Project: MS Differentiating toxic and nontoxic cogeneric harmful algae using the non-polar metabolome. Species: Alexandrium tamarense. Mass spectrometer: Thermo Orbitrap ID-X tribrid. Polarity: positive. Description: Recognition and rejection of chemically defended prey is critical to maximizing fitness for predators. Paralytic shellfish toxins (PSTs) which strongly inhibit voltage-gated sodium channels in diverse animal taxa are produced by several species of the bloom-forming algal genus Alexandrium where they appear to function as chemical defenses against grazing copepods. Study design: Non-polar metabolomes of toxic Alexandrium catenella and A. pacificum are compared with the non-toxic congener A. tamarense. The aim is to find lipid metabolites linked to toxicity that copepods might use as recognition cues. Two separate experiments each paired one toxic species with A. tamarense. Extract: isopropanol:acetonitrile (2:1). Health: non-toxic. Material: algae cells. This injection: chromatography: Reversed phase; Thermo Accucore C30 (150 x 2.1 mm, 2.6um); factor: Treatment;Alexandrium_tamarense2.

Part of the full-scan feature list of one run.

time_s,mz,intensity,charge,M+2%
90,472.363,1.2e6,1,-
90,723.356,6.1e5,1,-
90,512.395,9.0e5,1,-
90,528.389,7.5e5,-,-
91,440.373,1.9e6,1,-
91,353.269,1.7e6,1,-
91,502.337,1.6e6,1,-
91,303.232,9.6e5,1,-
91,332.331,8.2e5,-,-
91,375.251,7.9e5,1,-
91,479.262,6.2e5,-,-
92,342.300,2.5e6,1,-
92,355.284,1.3e6,1,-
92,474.306,1.2e6,1,-
92,513.306,8.5e5,1,-
93,351.253,3.6e6,1,-
93,535.288,3.2e6,1,5
93,512.358,2.0e6,1,-
93,558.364,1.8e6,1,-
93,355.284,1.7e6,1,-
93,442.389,1.1e6,1,-
93,388.212,8.6e5,1,-
93,267.172,4.8e6,1,-
93,386.326,1.6e6,1,-
93,354.277,1.5e6,-,-
93,368.292,1.1e6,-,-
93,437.374,6.8e5,-,-
94,484.324,1.4e6,1,-
94,400.306,1.2e6,1,-
94,646.326,8.4e5,1,-
94,907.698,6.5e5,1,-
95,929.680,6.7e5,1,-
95,426.358,1.4e6,1,-
95,454.389,1.1e6,1,-
95,484.400,8.6e5,1,-
95,468.405,7.6e5,1,-
95,498.379,6.6e5,-,-
95,430.353,5.8e5,-,-
96,332.331,2.5e6,1,-
96,456.368,1.4e6,1,-
96,692.416,8.3e5,1,14
96,550.374,8.3e5,1,-
96,498.415,6.4e5,-,-
97,316.321,1.7e6,1,-
97,384.275,5.0e6,1,-
97,454.353,5.0e6,1,5
97,468.368,2.6e6,1,-
97,349.237,1.5e6,1,-
97,367.248,1.5e6,1,-
97,297.206,6.3e5,-,-
98,389.230,2.3e6,1,-
98,414.321,1.6e6,1,-
98,385.270,1.5e6,-,-
98,295.190,1.4e6,1,-
98,249.185,1.3e6,1,-
98,703.439,7.0e5,1,-
99,363.214,4.0e6,1,-
99,356.316,1.0e6,1,-
99,311.258,9.5e5,1,-
99,680.379,6.7e5,-,-
99,472.340,5.9e5,-,-
100,421.233,2.0e6,1,-
100,205.086,2.3e6,1,-
101,476.358,4.8e6,1,-
101,301.141,2.2e6,1,-
101,704.516,9.8e5,1,-
101,324.217,6.8e5,-,-
101,150.027,6.0e5,-,-
102,616.463,3.8e6,1,5
102,660.489,2.0e6,1,5
103,1123.740,1.7e6,1,-
103,1145.722,8.3e5,1,-
103,533.366,7.2e5,1,-
104,489.340,1.0e6,-,-
104,337.274,9.3e5,1,-
104,488.358,8.6e5,1,-
104,377.269,6.8e5,1,-
104,354.264,2.7e6,1,-
104,423.332,2.1e6,1,22
104,512.416,1.6e6,1,-
104,277.180,9.3e5,-,-
105,445.314,2.8e6,1,-
105,466.410,1.2e6,1,-
105,561.304,7.1e5,-,-
105,520.384,1.6e6,1,-
105,532.348,7.5e5,-,-
105,472.363,7.3e5,-,-
105,708.411,5.8e5,-,-
106,308.280,4.3e6,1,-
106,422.384,2.5e6,1,-
106,313.235,1.6e6,1,-
106,444.332,9.9e5,1,-
106,436.400,5.9e5,-,-
108,692.416,1.7e6,1,-
108,664.385,1.7e6,1,9
108,351.253,1.6e6,1,-
108,384.347,3.2e6,1,-
108,476.358,3.0e6,1,-
108,426.394,2.4e6,1,-
108,339.289,2.3e6,1,-
108,440.410,1.8e6,1,-
108,386.327,1.4e6,1,-
108,486.415,8.1e5,1,-
108,482.332,6.5e5,1,-
109,834.579,5.8e5,1,-
109,544.363,3.3e6,1,5
109,790.552,1.2e6,1,16
110,746.526,2.4e6,1,-
110,702.500,4.4e6,1,6
110,564.389,1.4e6,1,-
111,414.358,2.2e6,1,-
111,528.426,8.9e5,1,-
111,448.291,1.7e6,1,-
111,574.326,1.4e6,1,-
111,456.405,1.3e6,1,-
111,403.233,1.0e6,-,-
111,484.400,9.4e5,-,-
111,679.276,9.0e5,1,-
111,669.340,8.4e5,1,-
111,284.331,8.3e5,-,-
111,500.395,7.3e5,1,-
111,391.282,7.1e5,-,-
111,556.421,5.9e5,1,-
111,540.426,5.9e5,-,-
112,731.467,1.5e6,1,-
112,514.410,1.0e6,1,-
112,575.377,9.9e5,1,-
112,373.235,8.8e5,-,-
112,749.477,7.7e5,-,-
112,363.289,7.4e5,1,-
112,726.512,6.9e5,-,-
112,744.522,6.3e5,-,-
112,854.583,6.2e5,1,-
112,598.452,6.2e5,-,-
112,395.277,5.9e5,-,-
113,810.557,1.2e6,1,-
113,412.379,7.2e5,1,-
113,554.426,6.4e5,-,-
113,531.350,1.8e6,1,-
113,487.324,1.7e6,1,-
113,766.531,1.5e6,1,12
113,370.332,1.4e6,1,-
113,325.274,1.4e6,1,-
114,307.227,2.5e6,1,-
114,512.356,2.4e6,1,-
114,722.505,1.7e6,1,-
114,443.298,1.6e6,1,-
114,352.285,8.2e5,1,-
114,510.400,7.4e5,-,-
114,438.343,3.7e6,1,-
114,641.188,3.5e6,1,9
114,678.479,2.1e6,1,-
114,394.316,2.0e6,1,-
114,534.400,1.1e6,1,-
114,466.374,1.0e6,1,-
115,634.452,2.3e6,1,-
115,422.348,1.3e6,1,-
115,399.272,1.1e6,1,-
115,377.290,1.0e6,-,-
115,297.242,8.9e5,1,-
115,227.201,8.5e5,-,-
115,582.364,8.4e5,1,-
115,825.557,7.2e5,1,-
115,355.284,6.6e5,-,-
115,381.300,6.1e5,1,-
115,590.426,2.6e6,1,-
115,426.358,1.4e6,-,-
115,279.232,7.8e5,-,-
115,342.300,6.1e5,-,-
116,581.399,2.5e6,1,9
116,546.400,2.5e6,1,-
116,468.405,1.0e6,-,-
116,607.183,3.1e6,1,13
116,685.251,1.6e6,1,-
116,360.362,1.2e6,1,-
116,391.263,1.1e6,1,-
116,440.337,9.4e5,-,-
116,625.193,9.0e5,1,-
116,412.306,8.7e5,-,-
116,647.175,6.4e5,1,-
116,642.220,6.1e5,1,-
116,730.441,5.8e5,-,-
117,442.389,4.1e6,1,4
117,502.374,2.1e6,1,-
117,440.373,9.0e5,1,-
117,402.358,8.9e5,1,-
117,482.420,8.7e5,1,-
117,496.436,8.6e5,1,-
117,492.353,8.2e5,1,-
117,482.384,8.1e5,1,-
117,526.447,7.5e5,1,-
117,542.442,7.4e5,-,-
117,496.400,6.3e5,1,-
117,554.442,6.0e5,-,-
117,498.452,6.0e5,1,-
117,400.342,2.5e6,1,-
117,428.373,1.8e6,1,-
117,397.331,1.6e6,1,-
117,484.436,1.3e6,1,-
117,458.348,1.1e6,1,-
